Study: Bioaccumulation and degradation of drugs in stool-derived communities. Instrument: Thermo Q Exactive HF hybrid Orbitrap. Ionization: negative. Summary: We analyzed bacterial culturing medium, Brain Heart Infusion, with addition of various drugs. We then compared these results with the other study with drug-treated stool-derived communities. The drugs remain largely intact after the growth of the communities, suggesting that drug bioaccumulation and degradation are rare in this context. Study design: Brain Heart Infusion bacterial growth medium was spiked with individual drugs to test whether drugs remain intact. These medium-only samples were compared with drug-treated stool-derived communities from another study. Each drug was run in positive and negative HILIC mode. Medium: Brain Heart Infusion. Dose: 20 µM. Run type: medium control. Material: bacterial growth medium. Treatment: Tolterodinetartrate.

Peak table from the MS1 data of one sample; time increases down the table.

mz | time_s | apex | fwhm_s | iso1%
499.918 | 138 | 8.3e5 | 2 | 15
288.084 | 138 | 4.7e5 | 2 | -
303.167 | 138 | 4.0e5 | 2 | -
583.879 | 138 | 3.9e5 | 2 | -
342.178 | 138 | 3.3e5 | 2 | -
667.841 | 138 | 3.2e5 | 1 | -
238.131 | 138 | 3.1e5 | 2 | -
384.154 | 138 | 2.0e5 | 3 | -
288.851 | 138 | 1.7e5 | 4 | -
312.193 | 138 | 1.6e5 | 2 | -
751.802 | 138 | 1.3e5 | 2 | -
245.093 | 138 | 1.2e5 | 2 | -
397.246 | 139 | 6.5e5 | 5 | 22
431.230 | 139 | 5.7e5 | 3 | 24
337.152 | 139 | 3.7e5 | 2 | -
410.170 | 139 | 3.4e5 | 3 | -
214.919 | 139 | 2.5e5 | 3 | -
257.068 | 139 | 2.2e5 | 3 | -
375.060 | 139 | 1.7e5 | 2 | -
300.135 | 139 | 1.6e5 | 3 | -
233.155 | 139 | 1.6e5 | 16 | -
153.032 | 139 | 1.5e5 | 2 | -
800.652 | 139 | 1.3e5 | 2 | -
464.805 | 139 | 1.3e6 | 3 | -
363.179 | 139 | 1.1e6 | 3 | -
291.099 | 139 | 9.3e5 | 3 | 16
247.112 | 139 | 6.1e5 | 3 | -
409.184 | 139 | 4.8e5 | 3 | -
425.205 | 139 | 4.8e5 | 3 | 31
466.803 | 139 | 4.4e5 | 3 | -
465.933 | 139 | 4.1e5 | 2 | -
632.729 | 139 | 4.1e5 | 2 | -
550.765 | 139 | 3.3e5 | 3 | -
549.895 | 139 | 3.0e5 | 2 | -
716.690 | 139 | 2.1e5 | 3 | -
454.776 | 139 | 1.5e5 | 3 | -
282.156 | 139 | 1.4e5 | 3 | -
345.086 | 139 | 1.3e5 | 5 | -
151.060 | 139 | 1.4e6 | 5 | 8
261.124 | 139 | 1.2e6 | 3 | -
